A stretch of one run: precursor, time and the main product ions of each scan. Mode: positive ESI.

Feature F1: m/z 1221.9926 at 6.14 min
1221.989  1000

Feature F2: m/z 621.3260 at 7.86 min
619.308  81; 561.328  79; 560.326  207
559.322  683; 541.312  367; 497.285  163
481.275  78; 286.135  197; 285.131  1000
241.105  133

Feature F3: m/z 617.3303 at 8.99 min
557.329  64; 557.311  73; 556.331  297
555.328  1000; 538.318  37; 537.316  103
477.280  165; 286.134  49; 285.131  185
241.104  45

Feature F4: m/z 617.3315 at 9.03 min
557.335  135; 557.310  85; 556.331  304
555.328  1000; 538.323  36; 537.315  97
481.292  54; 478.284  48; 477.281  136
285.130  240

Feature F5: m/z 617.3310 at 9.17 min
557.335  49; 556.333  352; 555.328  1000
538.322  28; 537.319  73; 477.281  127
329.158  40; 285.130  128; 241.105  45
223.132  56

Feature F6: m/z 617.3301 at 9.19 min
599.314  48; 557.333  47; 556.333  208
555.328  1000; 538.332  56; 537.318  79
493.335  70; 477.282  157; 299.146  79
285.131  138

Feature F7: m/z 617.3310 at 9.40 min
557.337  75; 556.333  187; 555.328  1000
537.318  66; 481.291  48; 478.283  58
477.281  153; 286.135  40; 285.131  86
239.060  43

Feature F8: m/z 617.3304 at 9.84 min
599.319  58; 557.334  79; 556.331  356
555.328  1000; 537.317  81; 493.327  48
478.285  40; 477.281  168; 299.146  158
255.120  35

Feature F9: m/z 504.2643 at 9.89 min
504.262  1000; 487.255  38; 486.251  119

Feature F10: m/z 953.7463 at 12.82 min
953.744  1000; 531.422  41; 529.427  76
411.187  47; 312.317  39; 311.311  60
297.298  79; 200.953  67; 158.967  41

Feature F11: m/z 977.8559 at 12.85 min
977.853  1000; 411.195  68; 226.953  53
158.966  66

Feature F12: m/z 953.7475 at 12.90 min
953.743  1000; 529.424  25; 311.313  39
297.298  44; 226.952  41; 200.952  29
179.002  33; 158.965  33

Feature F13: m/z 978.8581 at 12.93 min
978.854  1000; 939.859  41; 909.354  45
908.357  107; 907.349  117; 226.954  63
200.952  49

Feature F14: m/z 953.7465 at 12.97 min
953.742  1000; 530.430  30; 529.424  40
311.316  29; 298.296  27; 297.297  27
226.953  33; 200.952  52; 193.054  28
179.002  24

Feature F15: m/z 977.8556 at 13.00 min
977.852  1000; 940.867  25; 938.866  31
908.360  23; 907.346  33; 226.952  66
200.953  65; 158.966  43

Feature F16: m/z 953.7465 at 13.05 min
953.743  1000; 951.724  20; 949.822  22
697.614  28; 530.432  44; 529.426  29
311.313  27; 277.146  33; 226.953  41
200.953  30

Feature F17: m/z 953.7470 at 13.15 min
953.743  1000; 949.820  28; 529.428  19
311.311  19; 298.299  28; 297.296  30
226.952  37; 200.952  36; 193.054  21
179.004  19

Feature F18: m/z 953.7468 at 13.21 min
953.744  1000; 529.428  30; 445.332  21
311.314  19; 298.299  27; 297.297  27
277.147  16; 226.953  15; 200.953  26
179.002  26

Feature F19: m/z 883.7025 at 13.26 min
883.701  1000; 881.705  438; 783.685  44
546.865  46; 226.952  47; 200.953  94
158.966  56

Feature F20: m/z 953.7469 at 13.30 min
953.743  1000; 950.823  23; 529.428  21
446.337  16; 311.311  17; 297.296  18
277.148  16; 267.034  18; 226.952  46
200.954  24

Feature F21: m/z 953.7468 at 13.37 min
953.744  1000; 950.825  17; 529.427  15
311.311  21; 298.298  25; 297.298  34
263.095  18; 226.951  23; 200.951  27
179.003  26

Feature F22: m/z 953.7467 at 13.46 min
953.744  1000; 531.429  14; 530.428  19
529.429  20; 312.315  20; 311.311  19
298.300  19; 297.295  22; 226.953  15
200.952  24

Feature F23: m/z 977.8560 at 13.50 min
977.853  1000; 940.861  20; 938.862  43
226.953  52; 158.966  18

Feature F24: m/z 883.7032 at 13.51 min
883.701  1000; 881.703  572; 226.953  82
158.967  43

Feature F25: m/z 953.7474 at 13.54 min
953.744  1000; 530.431  22; 529.429  22
381.389  13; 371.316  15; 311.312  24
297.296  26; 226.952  28; 200.954  22
179.002  15

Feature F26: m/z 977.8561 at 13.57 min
977.853  1000; 940.861  14; 939.861  35
938.863  48; 937.859  37; 226.951  47
200.953  19; 158.968  13

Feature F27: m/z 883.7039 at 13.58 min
883.701  1000; 881.705  636; 783.683  71
614.861  57; 226.952  49; 200.954  166
158.967  51

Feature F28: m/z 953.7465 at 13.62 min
953.744  1000; 530.430  24; 529.427  31
315.310  23; 311.311  19; 298.302  19
297.295  38; 237.079  26; 226.952  22
193.054  19

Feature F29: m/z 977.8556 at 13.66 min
977.852  1000; 975.832  16; 940.861  18
938.862  27; 937.857  23; 504.881  16
226.954  26; 200.952  18; 179.002  15
158.967  19

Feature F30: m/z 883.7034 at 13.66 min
883.701  1000; 881.703  449; 226.953  57
200.952  94

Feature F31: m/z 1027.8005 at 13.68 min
1027.799  1000; 1025.801  563; 226.952  151

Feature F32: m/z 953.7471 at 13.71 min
953.744  1000; 530.433  16; 529.430  18
445.335  17; 311.312  27; 297.299  32
237.080  38; 226.951  20; 193.055  22
158.966  16

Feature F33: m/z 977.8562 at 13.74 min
977.852  1000; 940.868  18; 939.867  31
938.863  38; 937.858  26; 226.951  40
200.953  25; 158.964  27

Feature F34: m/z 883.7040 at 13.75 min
883.700  1000; 881.703  554; 783.688  48
226.951  87; 200.953  90; 158.964  56

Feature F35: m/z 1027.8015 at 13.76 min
1027.799  1000; 1025.805  466; 226.952  68
200.954  66; 158.967  61

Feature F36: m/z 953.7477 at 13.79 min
953.744  1000; 529.425  18; 445.334  18
311.313  17; 297.298  47; 237.079  18
226.952  15; 200.953  22; 193.054  17
179.001  18

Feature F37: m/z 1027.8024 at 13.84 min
1027.797  1000; 1025.801  638; 1022.863  99
603.482  56; 297.297  66; 226.952  87
200.953  85

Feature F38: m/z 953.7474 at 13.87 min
953.744  1000; 698.616  17; 529.430  19
445.333  13; 311.313  30; 298.301  22
297.297  61; 226.952  13; 200.952  20
179.002  17

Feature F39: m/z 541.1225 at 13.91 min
541.120  1000; 328.963  37; 327.966  43
284.050  26; 283.049  142; 282.051  151
281.051  167; 221.084  27; 200.953  44
147.068  80

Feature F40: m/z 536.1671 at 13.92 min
415.035  122; 341.017  112; 326.965  247
299.062  107; 283.049  103; 282.052  259
281.051  1000; 221.085  120; 207.033  68
147.067  270

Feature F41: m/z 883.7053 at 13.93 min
883.701  1000; 881.704  653; 546.867  57
226.952  94; 200.953  95; 158.965  54

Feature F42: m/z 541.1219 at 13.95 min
541.120  1000; 416.036  27; 343.015  27
328.962  27; 327.965  37; 283.050  107
282.052  137; 281.051  167; 200.953  38
147.067  78

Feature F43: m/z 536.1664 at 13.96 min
415.037  136; 341.017  95; 327.966  77
326.966  244; 299.061  101; 283.048  138
282.052  235; 281.051  1000; 221.085  90
147.067  264

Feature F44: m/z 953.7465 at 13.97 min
953.744  1000; 530.432  19; 529.429  18
478.875  12; 432.287  11; 311.312  24
298.303  11; 297.297  34; 226.953  13
179.003  13

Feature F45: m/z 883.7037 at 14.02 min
883.700  1000; 881.705  634; 783.694  102
673.247  49; 226.952  141; 200.955  58
158.966  58

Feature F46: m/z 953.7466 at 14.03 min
953.743  1000; 530.429  20; 381.392  12
311.313  18; 298.301  12; 297.297  34
267.036  14; 226.951  19; 193.053  14
193.015  16

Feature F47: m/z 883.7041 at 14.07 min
883.702  1000; 881.703  673; 783.687  90
226.953  88; 200.952  87

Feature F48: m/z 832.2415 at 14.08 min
415.036  179; 357.068  168; 356.071  302
355.069  1000; 341.018  255; 282.052  123
281.052  549; 267.000  162; 221.085  371
147.067  147

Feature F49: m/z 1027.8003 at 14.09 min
1027.798  1000; 1025.801  576; 1023.859  51
226.952  74; 200.954  103; 158.967  58

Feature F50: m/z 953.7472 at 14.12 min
953.743  1000; 531.428  16; 530.431  21
529.428  21; 381.389  12; 311.312  17
298.300  14; 297.298  34; 226.952  19
200.953  23

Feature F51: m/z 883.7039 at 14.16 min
883.701  1000; 881.703  772; 783.687  62
478.882  54; 226.952  64; 200.951  86

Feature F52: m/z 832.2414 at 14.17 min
415.036  172; 357.069  214; 356.069  343
355.070  1000; 341.017  271; 282.051  179
281.051  653; 266.998  149; 221.085  489
147.068  156

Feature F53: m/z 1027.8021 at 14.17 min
1027.798  1000; 1025.801  420; 1023.856  36
226.950  70; 200.953  58; 158.968  51

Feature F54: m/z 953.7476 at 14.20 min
953.744  1000; 530.427  13; 529.427  19
371.315  14; 311.314  18; 297.296  35
226.952  23; 200.954  16; 193.053  13
179.003  13

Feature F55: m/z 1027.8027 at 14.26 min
1027.799  1000; 1025.802  592; 1022.860  83
311.310  61; 297.298  77; 249.075  50
226.952  73; 200.954  77; 158.966  50

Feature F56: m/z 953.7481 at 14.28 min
953.745  1000; 530.430  19; 529.428  23
446.336  18; 311.313  21; 298.300  13
297.296  25; 226.953  13; 193.054  18
179.002  17

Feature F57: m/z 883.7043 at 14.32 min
883.701  1000; 881.704  638; 783.688  62
546.858  42; 226.951  54; 200.954  52

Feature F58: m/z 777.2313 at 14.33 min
777.228  692; 295.103  238; 282.051  202
281.051  344; 223.082  167; 222.085  226
221.085  1000; 208.033  215; 207.033  459
147.067  387

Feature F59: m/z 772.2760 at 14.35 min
369.122  111; 355.069  113; 295.103  288
282.052  99; 281.051  481; 239.095  94
222.086  169; 221.085  1000; 207.033  556
147.067  198

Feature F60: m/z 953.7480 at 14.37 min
953.745  1000; 949.811  16; 529.428  21
381.387  23; 312.314  14; 297.299  32
277.145  12; 226.951  18; 194.053  16
179.001  21

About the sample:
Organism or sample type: Streptomyces
Acquired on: Bruker maXis ESI Quadrupole TOF
Material: agar culture extract
Medium: YPM agar
Extract: methanol, solid phase extraction
